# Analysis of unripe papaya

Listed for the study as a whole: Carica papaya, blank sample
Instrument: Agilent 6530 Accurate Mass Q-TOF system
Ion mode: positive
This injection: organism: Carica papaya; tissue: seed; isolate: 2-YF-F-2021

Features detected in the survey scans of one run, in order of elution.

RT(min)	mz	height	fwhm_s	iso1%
22.51	168.049	2.6e3	8	-
22.54	182.970	1.3e3	2	-
22.58	238.179	1.3e3	10	-
22.59	143.001	1.9e3	9	-
22.61	182.968	1.2e3	5	-
22.63	239.128	1.6e3	10	-
22.66	163.074	1.8e3	11	-
22.66	163.076	1.4e3	2	-
22.68	182.969	1.3e3	2	-
22.73	238.179	1.6e3	4	-
22.73	239.126	1.6e3	2	-
22.78	239.126	1.7e3	3	-
22.79	223.987	2.2e3	83	-
22.81	182.967	1.4e3	3	-
22.82	158.966	1.5e3	14	-
22.82	255.938	1.2e3	19	-
22.83	244.194	1.4e3	2	-
22.85	111.010	2.2e3	144	-
22.88	182.970	1.3e3	2	-
22.88	239.130	1.8e3	2	-
22.89	245.190	1.3e3	2	-
22.89	492.328	2.3e3	5	-
22.94	168.049	2.9e3	22	-
22.94	158.967	1.6e3	8	-
23.03	112.006	2.2e3	129	-
23.05	158.967	1.5e3	6	-
23.07	182.969	1.4e3	9	-
23.10	198.938	1.2e3	16	-
23.11	163.074	2.2e3	32	-
23.11	239.129	2.1e3	3	-
23.13	168.049	2.9e3	14	-
23.14	149.952	1.2e3	9	-
23.16	198.938	1.3e3	6	-
23.18	191.162	1.7e3	6	-
23.19	163.077	2.0e3	3	-
23.23	152.036	1.3e3	23	-
23.25	168.051	2.6e3	4	-
23.27	182.970	1.5e3	13	-
23.29	214.179	1.8e3	14	-
23.29	261.110	1.3e3	6	-
23.32	128.023	1.2e3	22	-
23.33	239.128	2.5e3	21	-
23.34	198.938	1.4e3	14	-
23.35	107.072	1.2e3	2	-
23.36	182.972	1.2e3	2	-
23.38	261.108	1.3e3	4	-
23.39	149.951	1.4e3	16	-
23.41	115.076	1.4e3	8	-
23.43	489.333	2.3e3	3	-
23.44	107.070	1.5e3	18	-
23.44	153.032	1.2e3	10	-
23.48	182.966	1.4e3	6	-
23.49	192.165	1.9e3	2	-
23.49	171.147	1.3e3	11	-
23.51	182.971	1.2e3	3	-
23.51	173.152	1.6e3	6	-
23.52	158.967	1.3e3	11	-
23.55	143.000	2.1e3	48	-
23.56	164.077	1.4e3	7	-
23.59	489.330	1.2e3	4	45
23.61	128.023	1.3e3	13	-
23.65	122.963	1.3e3	65	-
23.68	221.072	2.5e3	8	-
23.69	152.036	1.2e3	5	-
23.70	168.049	2.7e3	29	-
23.71	182.967	1.7e3	10	-
23.73	255.937	1.2e3	16	-
23.74	299.181	2.1e3	5	-
23.74	158.965	1.2e3	3	-
23.75	163.037	2.8e3	8	-
23.75	198.938	1.4e3	18	-
23.77	97.968	1.5e3	39	-
23.79	223.987	2.0e3	13	-
23.80	182.971	1.3e3	4	-
23.83	115.074	1.2e3	2	-
23.83	149.953	1.2e3	4	-
23.86	182.967	1.5e3	5	-
23.87	128.023	1.4e3	32	-
23.87	129.021	1.2e3	4	-
23.88	223.987	1.9e3	17	-
23.91	165.080	1.3e3	5	-
23.93	256.153	1.7e3	3	-
23.93	291.178	2.3e3	5	-
23.94	308.204	3.4e3	5	-
23.95	191.162	1.9e3	9	-
23.96	117.090	1.9e3	10	-
24.00	128.025	1.2e3	3	-
24.03	182.968	1.5e3	2	-
24.04	239.250	2.2e3	5	-
24.04	171.146	1.4e3	11	-
24.04	198.938	1.2e3	7	-
24.04	158.967	1.3e3	11	-
24.05	270.171	3.6e3	2	-
24.05	261.236	1.2e3	5	-
24.05	256.155	1.4e3	6	-
24.08	182.967	1.2e3	3	-
24.14	158.968	1.2e3	3	-
24.15	111.009	1.8e3	42	-
24.16	223.988	1.6e3	4	-
24.17	168.049	2.9e3	113	-
24.19	223.986	1.7e3	1	-
24.20	343.292	2.0e3	5	-
24.22	223.987	1.7e3	6	-
24.23	128.022	1.3e3	20	-
24.23	182.968	1.2e3	3	-
24.25	271.172	1.8e3	4	-
24.25	278.085	2.0e3	6	-
24.26	158.966	1.4e3	12	-
24.27	118.093	2.2e3	7	-
24.27	57.034	1.2e3	8	-
24.27	307.100	3.6e3	7	-
24.27	263.112	1.3e3	2	-
24.28	105.033	1.8e3	6	-
24.29	323.077	1.4e3	6	-
24.29	256.152	3.3e3	7	-
24.30	271.170	1.8e3	5	-
24.30	284.182	1.3e3	6	-
24.34	182.973	1.2e3	5	-
24.37	168.048	2.2e3	2	-
24.37	171.147	1.2e3	19	-
24.37	255.938	1.2e3	4	-
24.38	242.134	1.2e3	3	-
24.38	223.171	1.4e3	6	-
24.42	223.987	2.1e3	19	-
24.43	152.036	1.2e3	16	-
24.45	199.179	2.9e3	6	21
24.46	270.168	2.9e3	10	-
24.49	149.951	1.3e3	6	-
24.49	255.936	1.2e3	19	-
24.50	143.000	2.1e3	35	-
24.52	158.968	1.2e3	4	-
24.55	262.112	1.6e3	6	-
24.56	153.032	1.2e3	14	-
24.58	107.070	1.2e3	14	-
24.64	129.019	1.2e3	2	-
24.65	182.970	1.3e3	3	-
24.66	225.193	1.9e3	3	-
24.66	223.986	1.8e3	6	-
24.66	262.111	1.4e3	9	-
24.66	152.034	1.3e3	7	-
24.69	286.270	1.9e3	5	-
24.73	228.314	1.3e3	10	-
24.73	250.175	3.2e3	14	-
24.73	111.009	1.8e3	4	-
24.73	158.967	1.2e3	13	-
24.74	112.006	1.9e3	39	-
24.74	193.155	1.5e3	9	-
24.75	152.035	1.2e3	2	-
24.76	182.969	1.2e3	7	-
24.77	128.022	1.5e3	4	-
24.78	143.000	2.1e3	61	-
24.78	301.282	2.9e3	4	-
24.78	266.150	2.0e3	13	-
24.79	193.151	1.2e3	2	-
24.80	301.286	2.8e3	3	23
24.82	240.133	2.0e3	3	-
24.82	164.081	1.5e3	2	-
24.83	250.179	2.8e3	3	-
24.83	205.142	2.4e3	21	-
24.83	152.035	1.4e3	25	-
24.87	171.146	1.3e3	7	-
24.90	193.147	1.5e3	3	-
24.91	228.146	2.4e3	4	-
24.91	338.204	1.2e3	3	-
24.92	182.970	1.3e3	3	-
24.93	318.297	1.4e3	5	-
24.95	182.969	1.2e3	2	-
24.96	164.077	2.3e3	27	-
24.97	254.136	2.0e3	7	-
25.00	171.145	1.2e3	8	-
25.00	115.074	1.2e3	11	-
25.01	270.168	1.8e3	17	-
25.03	223.987	2.1e3	30	-
25.04	111.010	2.1e3	33	-
25.10	182.967	1.3e3	3	-
25.12	181.121	1.2e3	6	-
25.14	158.971	1.3e3	3	-
25.17	107.070	1.3e3	17	-
25.20	277.082	1.5e3	5	-
25.20	198.942	1.3e3	2	-
25.20	112.007	1.8e3	5	-
25.26	387.177	3.1e3	5	32
25.27	169.052	1.2e3	1	-
25.28	205.142	1.4e3	13	-
25.30	112.006	2.2e3	34	-
25.30	270.168	1.2e3	20	-
25.30	272.252	2.1e3	1	-
25.31	158.965	1.2e3	1	-
25.32	128.023	1.4e3	15	-
25.33	259.092	1.2e3	7	-
25.34	198.938	1.4e3	18	-
25.36	249.202	1.2e3	2	-
25.37	277.081	1.3e3	8	-
25.39	249.203	3.2e3	1	-
25.42	184.130	1.4e3	2	-
25.43	152.036	1.3e3	9	-
25.43	103.954	1.2e3	3	-
25.46	182.974	1.4e3	1	-
25.46	277.080	1.2e3	4	-
25.46	184.132	2.2e3	5	-
25.48	277.084	1.5e3	8	-
25.49	288.254	1.3e3	2	-
25.49	266.230	1.2e3	6	-
25.49	158.967	1.3e3	6	-
25.50	288.251	1.5e3	3	-
25.56	228.195	2.3e3	3	-
25.56	182.968	1.2e3	6	-
25.59	200.237	1.7e3	6	-
25.59	128.022	1.3e3	12	-
25.60	205.141	1.5e3	12	-
25.61	288.288	1.6e3	3	-
25.62	115.076	1.3e3	3	-
25.62	200.234	1.9e3	6	-
25.63	171.147	1.3e3	8	-
25.64	228.193	2.0e3	8	-
25.66	302.266	1.4e3	5	-
25.69	128.024	1.2e3	5	-
25.70	143.000	2.2e3	22	-
25.71	223.987	1.8e3	39	-
25.73	267.193	3.4e3	7	20
25.74	316.281	1.4e3	3	-
25.75	171.145	1.2e3	15	-
25.77	115.075	1.2e3	7	-
25.78	228.195	1.6e3	6	-
25.80	182.965	1.4e3	3	-
25.81	270.168	1.2e3	17	-
25.81	258.242	3.1e3	5	-
25.82	240.133	1.2e3	2	-
25.83	182.971	1.2e3	3	-
25.84	205.138	1.2e3	3	-
25.88	107.069	1.2e3	10	-
25.92	112.009	1.6e3	2	-
25.93	223.987	1.9e3	14	-
25.93	228.193	1.8e3	15	-
25.95	171.147	1.3e3	8	-
25.95	225.193	3.0e3	6	-
25.96	107.069	1.4e3	4	-
25.97	182.968	1.2e3	7	-
25.98	240.132	1.2e3	2	-
25.98	277.080	1.2e3	9	-
25.99	316.282	1.8e3	3	-
26.02	111.996	1.5e3	1	-
26.02	59.047	1.2e3	1	-
26.03	168.032	2.0e3	1	-
26.03	163.115	3.4e3	1	-
26.03	127.011	3.2e3	1	-
26.03	141.944	3.0e3	1	-
26.03	84.951	2.3e3	1	-
26.05	112.007	1.6e3	8	-
26.08	214.251	3.5e3	5	-
26.08	427.133	3.4e3	5	23
26.08	433.233	1.4e3	3	-
26.08	390.186	1.8e3	5	-
26.08	487.242	1.2e3	4	-
26.08	488.257	1.2e3	5	-
26.09	455.151	2.0e3	5	-
26.10	147.065	2.3e3	5	-
26.10	790.373	1.8e3	5	51
26.10	494.254	1.5e3	5	-
26.10	268.123	2.4e3	4	20
26.10	795.326	1.6e3	4	59
26.10	494.249	1.5e3	4	-
26.10	205.077	1.6e3	4	-
26.11	129.053	1.8e3	6	-
26.11	430.201	1.8e3	6	-
26.11	122.066	1.3e3	5	-
26.11	84.960	2.2e3	8	-
26.13	143.000	1.6e3	8	-
26.13	223.987	1.5e3	6	-
26.15	127.024	3.5e3	8	-
26.16	111.009	1.6e3	8	-
26.17	168.049	2.4e3	8	-
26.19	432.192	1.3e3	1	-
26.19	84.952	2.5e3	5	-
26.19	178.104	2.2e3	1	-
26.20	142.986	1.5e3	1	-
26.20	127.012	3.7e3	3	-
26.20	125.975	2.6e3	3	-
26.21	240.110	1.3e3	2	-
26.21	84.960	2.6e3	99	-
26.22	261.088	3.0e3	1	-
26.22	219.155	2.1e3	3	-
26.24	425.133	2.9e3	6	-
26.24	107.070	1.3e3	11	-
26.25	168.034	2.1e3	5	-
26.25	409.160	3.2e3	6	-
26.25	204.136	3.2e3	7	-
26.27	205.141	1.5e3	4	-
26.32	59.050	1.4e3	20	-
26.32	164.077	1.4e3	12	-
26.33	112.006	1.6e3	14	-
26.34	128.022	1.5e3	7	-
26.35	168.050	2.1e3	5	-
26.36	223.987	1.9e3	18	-
26.37	168.049	2.7e3	57	-
26.37	228.194	1.6e3	7	-
26.38	228.266	2.5e3	8	-
26.38	205.136	1.2e3	1	-
26.42	117.090	1.5e3	12	-
26.42	205.136	1.3e3	5	-
26.44	240.132	1.2e3	1	-
26.46	112.006	1.8e3	23	-
26.46	302.265	1.3e3	6	-
26.46	171.146	1.3e3	20	-
26.47	240.129	1.3e3	14	-
26.48	371.323	1.7e3	3	-
26.48	114.090	1.5e3	16	-
26.53	152.036	1.2e3	5	-
26.54	223.984	1.6e3	3	-
26.54	410.162	1.4e3	6	-
26.56	425.132	3.7e3	5	27
26.56	97.968	1.3e3	10	-
26.57	513.240	1.4e3	5	44
26.58	171.148	1.3e3	16	-
26.58	128.023	1.2e3	2	-
26.58	223.987	1.7e3	2	-
26.61	111.008	1.7e3	2	-
26.62	111.010	1.8e3	55	-
26.63	228.193	1.7e3	19	-
26.63	128.024	1.3e3	3	-
26.65	59.050	1.5e3	2	-
26.65	330.260	1.3e3	2	-
26.67	112.008	1.6e3	3	-
26.67	330.263	1.5e3	4	-
26.67	223.990	1.6e3	3	-
26.68	390.210	1.2e3	5	-
26.70	228.195	1.7e3	6	-
26.71	261.112	3.0e3	2	-
26.71	59.050	1.3e3	3	-
26.73	230.245	1.7e3	14	-
26.74	125.985	3.2e3	106	-
26.76	318.300	2.2e3	3	-
26.78	318.297	2.4e3	4	29
26.79	228.196	1.5e3	1	-
26.80	152.037	1.2e3	6	-
26.82	182.967	1.3e3	2	-
26.83	240.131	1.2e3	4	-
26.83	112.005	1.7e3	7	-
26.86	228.193	1.7e3	11	-
26.88	143.000	2.1e3	58	-
26.91	182.968	1.2e3	5	-
26.92	178.056	1.6e3	5	-
26.95	152.036	1.3e3	4	-
26.97	230.247	1.4e3	3	-
26.99	223.987	1.9e3	28	-
26.99	117.091	1.2e3	11	-
27.00	228.197	1.5e3	3	-
27.00	240.130	1.4e3	15	-
27.00	198.940	1.2e3	18	-
27.01	387.179	3.5e3	7	28
27.01	404.208	1.4e3	4	-
27.02	112.007	1.7e3	62	-
27.05	230.247	1.2e3	9	-
27.07	261.111	3.0e3	5	-
27.07	270.171	1.3e3	7	-
27.10	249.185	1.5e3	6	-
27.13	223.991	1.4e3	2	-
27.13	59.051	1.2e3	7	-
27.14	261.109	3.3e3	16	-
27.15	249.187	1.7e3	2	-
27.18	328.012	1.7e3	5	-
27.20	252.995	1.5e3	6	-
27.21	251.000	2.5e3	7	-
27.22	331.002	3.7e3	5	18
27.25	240.133	1.4e3	7	-
27.28	223.989	1.6e3	12	-
27.28	128.024	1.3e3	11	-
27.28	152.037	1.2e3	18	-
27.34	261.111	3.2e3	4	-
27.36	168.049	2.4e3	15	-
27.37	228.194	1.6e3	8	-
27.38	141.957	2.6e3	1	-
27.38	223.986	1.5e3	4	-
27.41	117.092	1.2e3	8	-
27.42	59.051	1.2e3	18	-
27.46	261.107	3.2e3	9	-
27.48	152.036	1.2e3	16	-
27.49	152.035	1.2e3	2	-
27.51	228.195	1.6e3	5	-
27.51	393.284	3.1e3	5	-
27.51	256.225	1.5e3	16	-
27.57	261.110	3.5e3	13	-
27.57	240.133	1.2e3	5	-
27.58	220.199	2.1e3	6	-
27.58	318.195	1.2e3	2	-
27.59	250.237	1.2e3	4	-
27.59	318.189	1.5e3	2	-
27.60	205.143	1.2e3	4	-
27.60	241.179	1.2e3	2	-
27.61	318.192	1.5e3	2	-
27.64	168.050	2.4e3	8	-
27.64	240.130	1.2e3	18	-
27.73	119.085	1.7e3	6	-
27.73	541.274	1.5e3	5	-
27.73	453.164	3.0e3	5	-
27.74	437.191	1.7e3	5	-
27.74	460.264	1.7e3	4	-
27.74	168.048	2.4e3	92	-
27.74	281.140	1.3e3	4	-
27.76	316.282	1.3e3	6	-
